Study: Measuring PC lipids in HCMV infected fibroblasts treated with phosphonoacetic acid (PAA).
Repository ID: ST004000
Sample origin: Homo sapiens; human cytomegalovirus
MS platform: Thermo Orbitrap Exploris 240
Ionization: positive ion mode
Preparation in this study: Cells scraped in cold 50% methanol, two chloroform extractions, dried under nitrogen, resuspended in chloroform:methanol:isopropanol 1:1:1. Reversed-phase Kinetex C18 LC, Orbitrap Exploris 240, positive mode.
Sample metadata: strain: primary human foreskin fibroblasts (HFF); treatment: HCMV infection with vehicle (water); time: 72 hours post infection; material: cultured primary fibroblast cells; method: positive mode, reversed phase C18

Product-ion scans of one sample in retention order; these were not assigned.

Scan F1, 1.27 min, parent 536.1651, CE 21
m_z = [75.879,128.101,165.075,203.085,299.062,536.166]
abundance = [0.184,0.182,0.166,1.000,0.420,0.577]

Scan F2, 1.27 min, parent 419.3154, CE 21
m_z = [90.095,102.955,120.893,150.161,202.090,303.712,318.909]
abundance = [0.632,0.555,0.663,0.546,1.000,0.636,0.685]

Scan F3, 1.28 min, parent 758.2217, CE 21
m_z = [221.085,239.095,281.051,299.061,355.070,359.028,415.037,429.089,503.107,758.221]
abundance = [0.074,0.072,0.112,0.298,0.136,0.167,0.107,0.098,0.096,1.000]

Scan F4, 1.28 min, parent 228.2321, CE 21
m_z = [145.902,224.150,228.232]
abundance = [0.060,0.055,1.000]

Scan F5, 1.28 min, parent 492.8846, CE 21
m_z = [102.128,158.964,250.731,318.384,361.051,442.341,492.886]
abundance = [1.000,0.152,0.084,0.087,0.081,0.073,0.095]

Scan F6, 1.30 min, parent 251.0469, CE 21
m_z = [85.013,92.067,203.086,223.076,251.047]
abundance = [0.149,0.169,0.919,0.304,1.000]

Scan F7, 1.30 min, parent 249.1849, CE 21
m_z = [71.071,141.025,161.096,176.930,203.085,214.040,249.184]
abundance = [0.178,0.172,0.173,0.177,0.941,0.181,1.000]

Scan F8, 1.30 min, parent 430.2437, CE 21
m_z = [64.987,98.984,119.963,157.119,158.964,203.085,208.953,360.029]
abundance = [0.143,0.193,0.151,0.134,0.333,1.000,0.239,0.173]

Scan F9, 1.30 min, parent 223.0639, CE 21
m_z = [74.946,113.945,114.102,144.876,149.023,187.081,223.063]
abundance = [0.122,0.139,0.127,0.148,0.303,0.130,1.000]

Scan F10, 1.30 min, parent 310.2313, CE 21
m_z = [69.014,117.033,207.186,222.120,237.162,255.797,310.231]
abundance = [0.189,0.213,0.366,0.255,0.200,0.214,1.000]

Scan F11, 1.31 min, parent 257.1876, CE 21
m_z = [65.973,183.087,202.090,257.188]
abundance = [0.103,0.100,0.151,1.000]

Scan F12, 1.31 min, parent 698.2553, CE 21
m_z = [149.045,203.085,221.085,225.044,239.095,295.102,299.063,369.122,630.167,698.253]
abundance = [0.225,1.000,0.419,0.253,0.457,0.278,0.419,0.406,0.192,0.854]

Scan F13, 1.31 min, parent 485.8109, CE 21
m_z = [56.902,61.043,104.004,131.846,154.825,166.981,299.289,310.303,328.809,482.488]
abundance = [0.821,0.804,1.000,0.789,0.939,0.777,0.971,0.818,0.836,0.842]

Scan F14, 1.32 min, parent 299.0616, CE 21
m_z = [52.951,120.002,124.858,238.216,250.042,253.101,267.079,277.017]
abundance = [0.988,0.901,0.811,0.918,0.895,1.000,0.996,0.993]

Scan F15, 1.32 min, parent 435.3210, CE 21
m_z = [98.100,108.987,114.881,232.202]
abundance = [0.954,1.000,0.886,0.872]

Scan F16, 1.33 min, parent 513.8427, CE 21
m_z = [67.096,97.863,136.056,151.968,280.879]
abundance = [0.932,0.942,1.000,0.912,0.940]

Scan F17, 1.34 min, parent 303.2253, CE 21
m_z = [51.995,57.941,64.030,93.123,102.128,203.085]
abundance = [0.129,0.148,0.132,0.137,0.314,1.000]

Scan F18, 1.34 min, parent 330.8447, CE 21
m_z = [50.357,52.530,63.617,75.839,76.198,92.689,135.271,182.607,203.086,242.601]
abundance = [0.217,0.193,0.238,0.190,0.184,0.182,0.246,0.188,1.000,0.215]

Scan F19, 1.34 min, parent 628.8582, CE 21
m_z = [78.361,81.548,95.683,120.500,138.791,153.333,170.339,302.571,409.636,491.974]
abundance = [0.918,0.845,0.979,0.886,1.000,0.938,0.973,0.863,0.897,0.957]

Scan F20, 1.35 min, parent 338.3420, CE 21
m_z = [202.090,230.800,328.269,338.341]
abundance = [0.236,0.124,0.131,1.000]

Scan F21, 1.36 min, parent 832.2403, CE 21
m_z = [239.095,281.051,299.062,355.070,429.089,503.107,613.296,832.241]
abundance = [0.096,0.084,0.218,0.583,0.062,0.066,0.058,1.000]

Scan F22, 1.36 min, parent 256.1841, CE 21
m_z = [81.966,95.047,127.966,141.948,194.009,256.184]
abundance = [0.017,0.015,0.016,0.014,0.147,1.000]

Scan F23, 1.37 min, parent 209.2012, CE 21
m_z = [130.163,149.023,189.829,194.180,202.078,207.165,209.201]
abundance = [0.018,0.025,0.020,0.017,0.129,0.019,1.000]

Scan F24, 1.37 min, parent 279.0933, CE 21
m_z = [57.070,104.019,149.023,167.034,202.078,223.075,229.088,251.070,279.092]
abundance = [0.143,0.077,1.000,0.264,0.527,0.136,0.075,0.079,0.586]

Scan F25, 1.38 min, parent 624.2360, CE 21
m_z = [82.098,202.078,203.085,225.043,228.092,237.162,295.104,548.443,607.211,624.234]
abundance = [0.138,1.000,0.166,0.262,0.141,0.136,0.215,0.137,0.188,0.358]

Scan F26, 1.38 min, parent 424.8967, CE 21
m_z = [71.051,158.964,288.723,298.988,424.897]
abundance = [0.440,0.743,0.432,0.392,1.000]

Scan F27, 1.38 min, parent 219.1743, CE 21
m_z = [71.894,80.013,151.808,189.803,192.974,202.078,203.085,219.174]
abundance = [0.043,0.052,0.046,0.048,0.049,0.344,0.074,1.000]

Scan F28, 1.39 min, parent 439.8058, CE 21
m_z = [83.095,93.016,119.120,202.078,203.086,295.729,318.792,333.052,363.789,439.806]
abundance = [0.146,0.142,0.139,1.000,0.188,0.195,0.432,0.143,0.356,0.243]

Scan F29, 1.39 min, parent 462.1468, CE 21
m_z = [60.015,64.035,97.935,109.028,110.988,202.078,240.010,375.937,415.963,442.857]
abundance = [0.141,0.124,0.155,0.140,0.157,1.000,0.190,0.130,0.142,0.123]

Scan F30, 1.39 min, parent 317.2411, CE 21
m_z = [73.978,102.128,159.871,176.931,202.078,203.084,266.208,299.166]
abundance = [0.145,0.319,0.142,0.125,1.000,0.141,0.140,0.165]

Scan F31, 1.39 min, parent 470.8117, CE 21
m_z = [66.089,69.046,77.891,100.902,184.860,202.078,203.081,222.040,255.712,390.331]
abundance = [0.118,0.130,0.118,0.141,0.124,1.000,0.172,0.117,0.122,0.131]

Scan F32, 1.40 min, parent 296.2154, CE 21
m_z = [90.977,101.866,104.035,125.107,176.891,202.077,207.185,214.141,274.991,296.215]
abundance = [0.214,0.062,0.061,0.206,0.066,0.378,0.436,0.060,0.067,1.000]

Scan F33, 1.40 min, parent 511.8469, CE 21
m_z = [95.625,115.072,202.078,203.084,242.546]
abundance = [0.158,0.191,1.000,0.272,0.138]

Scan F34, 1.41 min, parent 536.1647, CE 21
m_z = [81.941,126.068,130.080,156.853,164.952,232.116,299.062,417.918,423.968,536.165]
abundance = [0.311,0.408,0.303,0.321,0.462,0.342,0.984,0.397,0.383,1.000]

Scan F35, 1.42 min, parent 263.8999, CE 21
m_z = [55.973,159.178,163.027,210.061]
abundance = [0.876,1.000,0.967,0.953]

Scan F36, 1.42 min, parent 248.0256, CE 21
m_z = [80.948,166.032,174.973,203.085,248.025]
abundance = [0.281,0.098,0.230,1.000,0.784]

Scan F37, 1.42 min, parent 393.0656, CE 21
m_z = [149.024,150.027,203.085,363.690]
abundance = [0.371,0.149,1.000,0.102]

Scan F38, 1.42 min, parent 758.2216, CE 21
m_z = [149.045,221.085,281.052,299.062,355.070,359.029,415.036,429.089,503.105,758.222]
abundance = [0.083,0.070,0.112,0.252,0.112,0.194,0.128,0.087,0.104,1.000]

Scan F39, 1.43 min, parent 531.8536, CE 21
m_z = [102.946,205.958,268.089,281.079,378.833]
abundance = [0.829,1.000,0.942,0.970,0.824]

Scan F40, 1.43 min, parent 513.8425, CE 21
m_z = [203.085,267.168,291.849,343.259,432.954]
abundance = [1.000,0.128,0.121,0.124,0.129]

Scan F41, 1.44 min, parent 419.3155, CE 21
m_z = [50.968,80.948,113.102,159.109,244.094,285.179]
abundance = [0.819,1.000,0.799,0.868,0.747,0.882]

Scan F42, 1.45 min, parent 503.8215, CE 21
m_z = [74.021,80.948,121.163,121.887,302.216,360.224,389.744]
abundance = [0.877,1.000,0.821,0.827,0.968,0.941,0.920]

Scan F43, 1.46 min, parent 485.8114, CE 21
m_z = [71.021,83.888,324.955,404.089,457.306,471.796]
abundance = [0.495,0.599,0.593,0.603,0.627,1.000]

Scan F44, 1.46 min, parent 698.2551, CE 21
m_z = [129.155,189.197,192.241,221.085,225.043,239.095,295.103,299.062,369.122,698.256]
abundance = [0.146,0.152,0.151,0.229,0.264,0.310,0.281,0.187,0.241,1.000]

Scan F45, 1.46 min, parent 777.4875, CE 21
m_z = [218.985,254.824,256.820,334.875,370.743,444.889,490.653,492.650,668.082,724.483]
abundance = [0.191,0.228,0.235,0.170,0.177,0.173,0.352,0.201,0.173,1.000]

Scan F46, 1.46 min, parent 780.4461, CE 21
m_z = [203.086,254.824,256.821,314.779,370.741,372.738,430.697,546.612,548.611,780.445]
abundance = [0.230,0.146,0.143,0.103,0.092,0.170,0.313,0.106,0.130,1.000]

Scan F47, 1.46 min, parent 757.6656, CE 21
m_z = [149.045,203.085,281.051,299.062,341.019,355.070,359.028,415.037,429.088,503.107]
abundance = [0.322,0.608,0.400,1.000,0.315,0.523,0.647,0.663,0.432,0.339]

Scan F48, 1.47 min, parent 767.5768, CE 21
m_z = [160.843,203.086,222.172,256.821,257.313,358.270,374.737,488.652,606.570,608.567]
abundance = [0.228,1.000,0.255,0.305,0.202,0.215,0.219,0.281,0.665,0.676]

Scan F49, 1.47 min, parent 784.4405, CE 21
m_z = [256.820,258.818,372.738,374.735,430.697,432.693,434.689,548.612,550.609,784.438]
abundance = [0.172,0.100,0.084,0.122,0.080,0.203,0.144,0.074,0.082,1.000]

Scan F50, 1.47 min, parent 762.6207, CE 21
m_z = [80.948,125.873,142.032,166.792,355.370,418.148,546.613,548.609,550.608,718.010]
abundance = [0.483,0.464,0.483,0.423,0.474,0.448,0.936,0.944,1.000,0.496]

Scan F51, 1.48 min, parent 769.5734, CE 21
m_z = [174.076,203.085,297.308,347.702,532.384,588.676,608.564,610.563,702.776,767.637]
abundance = [0.168,1.000,0.167,0.162,0.178,0.169,0.647,0.523,0.186,0.177]

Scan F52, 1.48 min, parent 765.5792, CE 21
m_z = [256.821,378.100,401.332,465.867,488.654,546.617,550.608,604.571,606.569,728.534]
abundance = [0.282,0.231,0.202,0.194,0.333,0.195,0.195,0.666,1.000,0.233]

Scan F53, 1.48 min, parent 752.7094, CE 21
m_z = [80.948,85.978,91.900,192.951,192.986,642.089]
abundance = [1.000,0.504,0.487,0.478,0.418,0.498]

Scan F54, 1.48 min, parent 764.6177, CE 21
m_z = [80.948,90.050,106.927,121.155,203.085,548.611,550.607,604.579,606.568]
abundance = [0.234,0.214,0.194,0.229,1.000,0.311,0.268,0.194,0.244]

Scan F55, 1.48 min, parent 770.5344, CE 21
m_z = [80.948,174.840,202.090,254.824,256.820,430.697,432.695,546.612,662.534,664.529]
abundance = [0.197,0.228,0.274,0.225,0.212,0.634,0.187,0.296,0.318,1.000]

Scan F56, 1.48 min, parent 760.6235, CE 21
m_z = [184.074,203.086,299.062,301.060,359.029,360.030,417.036,505.106,546.613,548.610]
abundance = [0.298,1.000,0.451,0.311,0.310,0.255,0.245,0.374,0.376,0.327]

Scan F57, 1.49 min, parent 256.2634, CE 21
m_z = [80.948,82.945,138.906,140.904,166.182,194.009,196.865,198.862,203.085,256.264]
abundance = [0.214,0.069,0.028,0.042,0.010,0.068,0.025,0.068,0.059,1.000]

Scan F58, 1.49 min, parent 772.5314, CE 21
m_z = [80.948,195.879,372.739,374.734,430.698,432.694,548.611,550.612,664.528,666.523]
abundance = [0.162,0.156,0.207,0.212,0.362,0.214,0.435,0.243,0.527,1.000]

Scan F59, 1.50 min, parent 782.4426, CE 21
m_z = [203.085,254.824,256.821,314.779,372.737,430.696,432.694,490.651,548.610,782.442]
abundance = [0.104,0.106,0.143,0.095,0.097,0.198,0.199,0.135,0.107,1.000]

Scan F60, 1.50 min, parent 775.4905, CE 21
m_z = [203.085,254.824,256.821,372.738,374.736,430.697,488.656,630.336,720.489,722.486]
abundance = [0.613,0.165,0.293,0.163,0.111,0.160,0.199,0.107,0.193,1.000]

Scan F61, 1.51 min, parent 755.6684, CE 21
m_z = [80.948,99.033,171.815,203.086,249.174,513.814,588.385,625.031,728.472]
abundance = [0.402,0.189,0.276,1.000,0.187,0.213,0.205,0.241,0.287]

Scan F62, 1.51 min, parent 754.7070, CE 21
m_z = [80.948,85.972,139.832,196.864,202.090,426.377,660.187]
abundance = [1.000,0.324,0.322,0.404,0.516,0.327,0.393]

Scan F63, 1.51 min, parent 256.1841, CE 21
m_z = [80.948,82.945,138.906,140.903,194.009,196.865,198.862,229.261,247.895,256.184]
abundance = [0.343,0.122,0.078,0.075,0.093,0.024,0.092,0.013,0.012,1.000]

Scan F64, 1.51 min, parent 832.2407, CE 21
m_z = [149.045,221.085,239.095,281.050,299.062,355.069,359.027,415.037,519.963,832.240]
abundance = [0.088,0.137,0.086,0.055,0.159,0.510,0.093,0.088,0.060,1.000]

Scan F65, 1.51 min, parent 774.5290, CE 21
m_z = [256.820,430.695,432.694,434.692,518.430,548.610,550.609,666.524,668.526,722.487]
abundance = [0.357,0.301,0.543,0.283,0.237,0.242,0.346,1.000,0.974,0.281]

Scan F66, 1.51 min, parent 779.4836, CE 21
m_z = [203.085,254.824,256.821,372.737,374.735,430.696,432.693,490.650,724.484,726.481]
abundance = [1.000,0.330,0.579,0.295,0.300,0.335,0.269,0.331,0.332,0.839]

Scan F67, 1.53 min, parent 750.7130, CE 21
m_z = [80.948,84.100,121.871,196.866,316.667,365.682,492.799,523.681,553.036,582.644]
abundance = [1.000,0.372,0.313,0.356,0.334,0.349,0.345,0.342,0.316,0.334]

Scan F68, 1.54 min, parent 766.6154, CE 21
m_z = [201.224,225.920,255.085,370.327,528.069,541.735,552.607,561.765,606.568,660.533]
abundance = [0.536,0.507,0.526,0.514,0.468,0.504,0.646,0.491,1.000,0.775]

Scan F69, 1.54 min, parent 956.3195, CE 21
m_z = [430.696,432.694,488.654,490.652,546.614,548.612,606.571,780.444,782.441,956.317]
abundance = [0.287,0.257,0.305,0.255,0.271,0.249,0.211,0.835,1.000,0.824]

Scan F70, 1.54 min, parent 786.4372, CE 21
m_z = [256.821,258.818,316.777,374.735,432.693,434.691,492.650,552.603,670.523,786.436]
abundance = [0.135,0.134,0.100,0.101,0.143,0.155,0.062,0.048,0.058,1.000]

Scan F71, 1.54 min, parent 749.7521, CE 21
m_z = [80.948,88.112,117.964,124.867,257.310,490.831,523.954]
abundance = [1.000,0.503,0.455,0.394,0.401,0.439,0.501]

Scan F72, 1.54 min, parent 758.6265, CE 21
m_z = [149.045,221.085,239.095,281.051,299.062,355.070,359.028,415.036,429.089,503.108]
abundance = [0.271,0.240,0.254,0.452,1.000,0.468,0.425,0.603,0.338,0.382]

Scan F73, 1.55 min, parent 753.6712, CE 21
m_z = [80.948,82.945,94.004,128.019,143.825,212.162,217.946,423.485,551.570,627.031]
abundance = [1.000,0.404,0.344,0.299,0.284,0.328,0.288,0.330,0.317,0.298]

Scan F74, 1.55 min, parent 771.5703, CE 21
m_z = [80.948,117.978,486.657,591.200,608.569,610.561,630.707,664.529,666.527,718.492]
abundance = [0.551,0.408,0.445,0.433,0.803,1.000,0.413,0.403,0.593,0.852]

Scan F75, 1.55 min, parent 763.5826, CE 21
m_z = [192.064,205.905,337.962,447.423,453.944,457.694,488.656,604.572,625.019,743.114]
abundance = [0.272,0.224,0.229,0.247,0.247,0.272,0.477,1.000,0.247,0.255]

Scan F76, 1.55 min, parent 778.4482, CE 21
m_z = [203.086,254.824,256.821,370.741,372.739,428.700,430.698,488.655,546.612,778.448]
abundance = [0.272,0.246,0.131,0.131,0.131,0.172,0.232,0.184,0.124,1.000]

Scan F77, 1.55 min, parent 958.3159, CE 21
m_z = [372.735,430.697,432.693,490.655,548.610,550.608,666.526,782.444,784.440,958.311]
abundance = [0.206,0.223,0.309,0.272,0.419,0.276,0.214,1.000,0.838,0.832]

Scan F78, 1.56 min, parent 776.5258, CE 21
m_z = [254.824,258.817,312.783,428.699,432.694,434.691,550.606,668.522,670.516,724.484]
abundance = [0.771,0.467,0.436,1.000,0.505,0.546,0.438,0.888,0.967,0.466]

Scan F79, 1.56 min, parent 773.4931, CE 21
m_z = [96.922,221.085,254.824,370.740,372.737,430.695,488.655,564.129,668.520,720.488]
abundance = [0.222,0.281,0.433,0.455,0.238,0.258,0.448,0.219,0.240,1.000]

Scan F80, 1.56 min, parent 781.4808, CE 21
m_z = [254.823,256.821,258.818,372.738,374.735,430.698,432.693,490.653,726.481,728.477]
abundance = [0.462,0.865,0.556,0.447,0.561,0.487,0.694,0.465,0.619,1.000]

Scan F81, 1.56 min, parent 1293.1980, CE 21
m_z = [234.043,337.152,662.528,778.445,780.449,782.441,784.437,786.435,1132.192,1134.188]
abundance = [0.174,0.219,0.187,0.238,0.791,1.000,0.496,0.215,0.457,0.608]

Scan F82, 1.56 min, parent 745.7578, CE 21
m_z = [139.884,202.989,235.911,250.243,295.171]
abundance = [0.722,0.818,1.000,0.854,0.755]

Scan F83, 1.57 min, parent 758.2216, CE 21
m_z = [203.085,239.095,281.051,299.061,355.069,359.029,415.037,429.089,503.107,758.221]
abundance = [0.118,0.075,0.160,0.313,0.162,0.161,0.144,0.117,0.121,1.000]

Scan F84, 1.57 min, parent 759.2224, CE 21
m_z = [149.045,203.086,281.052,299.062,300.063,341.017,355.070,359.029,415.037,759.222]
abundance = [0.087,0.185,0.090,0.158,0.088,0.072,0.089,0.076,0.087,1.000]

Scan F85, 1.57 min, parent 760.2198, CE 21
m_z = [221.085,283.050,299.061,301.058,355.070,416.035,417.035,546.610,548.610,760.221]
abundance = [0.091,0.072,0.162,0.081,0.070,0.074,0.075,0.099,0.070,1.000]

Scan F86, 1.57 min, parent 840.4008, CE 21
m_z = [223.030,256.821,265.052,302.737,432.694,531.414,546.617,551.137,780.446,782.440]
abundance = [0.127,0.195,0.124,0.123,0.151,0.132,0.148,0.120,0.287,1.000]

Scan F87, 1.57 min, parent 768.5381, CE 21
m_z = [257.938,315.751,316.767,330.874,410.662,488.655,503.819,575.803,662.532,735.523]
abundance = [0.233,0.242,0.314,0.233,0.276,0.263,0.265,0.260,1.000,0.243]

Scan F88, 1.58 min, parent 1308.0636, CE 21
m_z = [203.085,548.610,664.528,666.524,668.522,778.449,780.445,782.443,784.439,1308.063]
abundance = [0.143,0.087,0.083,0.102,0.067,0.081,0.265,0.427,0.292,1.000]

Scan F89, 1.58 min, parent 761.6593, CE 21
m_z = [167.056,184.074,203.085,252.236,281.050,300.063,301.061,361.029,444.206,685.703]
abundance = [0.204,0.172,1.000,0.173,0.175,0.194,0.195,0.190,0.186,0.181]

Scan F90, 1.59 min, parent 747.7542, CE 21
m_z = [149.064,249.139,363.687,395.115,557.448,670.930,718.626,725.157]
abundance = [0.900,0.801,0.906,0.867,0.872,1.000,0.882,0.911]

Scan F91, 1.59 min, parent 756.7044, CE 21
m_z = [87.538,90.347,108.068,155.223,159.102,161.743,191.122,218.414,243.484]
abundance = [0.859,0.859,1.000,0.833,0.826,0.974,0.961,0.847,0.872]

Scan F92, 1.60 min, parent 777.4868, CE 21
m_z = [254.824,256.820,372.738,430.696,432.693,488.656,490.652,608.564,722.487,724.483]
abundance = [0.149,0.227,0.249,0.193,0.154,0.170,0.314,0.142,0.222,1.000]

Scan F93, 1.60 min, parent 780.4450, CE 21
m_z = [196.865,254.823,256.821,372.736,430.696,432.693,488.654,546.612,548.612,780.445]
abundance = [0.093,0.187,0.170,0.139,0.237,0.136,0.143,0.096,0.094,1.000]

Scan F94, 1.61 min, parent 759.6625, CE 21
m_z = [149.045,281.052,282.052,299.062,300.063,355.070,359.029,415.037,429.089,430.088]
abundance = [0.551,0.423,0.387,1.000,0.635,0.533,0.637,0.520,0.365,0.392]

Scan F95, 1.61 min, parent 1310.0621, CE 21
m_z = [664.528,666.528,668.524,778.447,780.446,782.443,784.439,786.440,960.313,1310.062]
abundance = [0.047,0.068,0.057,0.043,0.174,0.347,0.410,0.157,0.045,1.000]

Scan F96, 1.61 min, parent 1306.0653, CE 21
m_z = [548.609,662.528,664.528,722.482,778.447,780.445,782.443,784.437,958.314,1306.066]
abundance = [0.054,0.053,0.078,0.047,0.179,0.377,0.404,0.112,0.057,1.000]

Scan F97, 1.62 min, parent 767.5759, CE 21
m_z = [130.035,203.085,212.115,488.663,490.651,606.567,608.567,662.533]
abundance = [0.147,1.000,0.170,0.160,0.324,0.740,0.646,0.210]

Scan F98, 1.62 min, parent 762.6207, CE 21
m_z = [133.889,193.091,203.071,306.970,401.483,430.698,546.615,548.610,550.607,686.743]
abundance = [0.544,0.490,0.543,0.483,0.564,0.489,1.000,0.894,0.856,0.488]

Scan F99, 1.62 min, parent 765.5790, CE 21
m_z = [151.919,196.864,256.822,268.145,430.696,488.653,490.653,555.659,604.571,606.568]
abundance = [0.219,0.253,0.208,0.224,0.216,0.253,0.346,0.210,0.866,1.000]

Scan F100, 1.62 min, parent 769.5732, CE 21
m_z = [98.885,165.800,220.096,238.018,280.247,492.650,606.570,608.568,610.563]
abundance = [0.203,0.247,0.293,0.211,0.244,0.285,0.360,1.000,0.695]
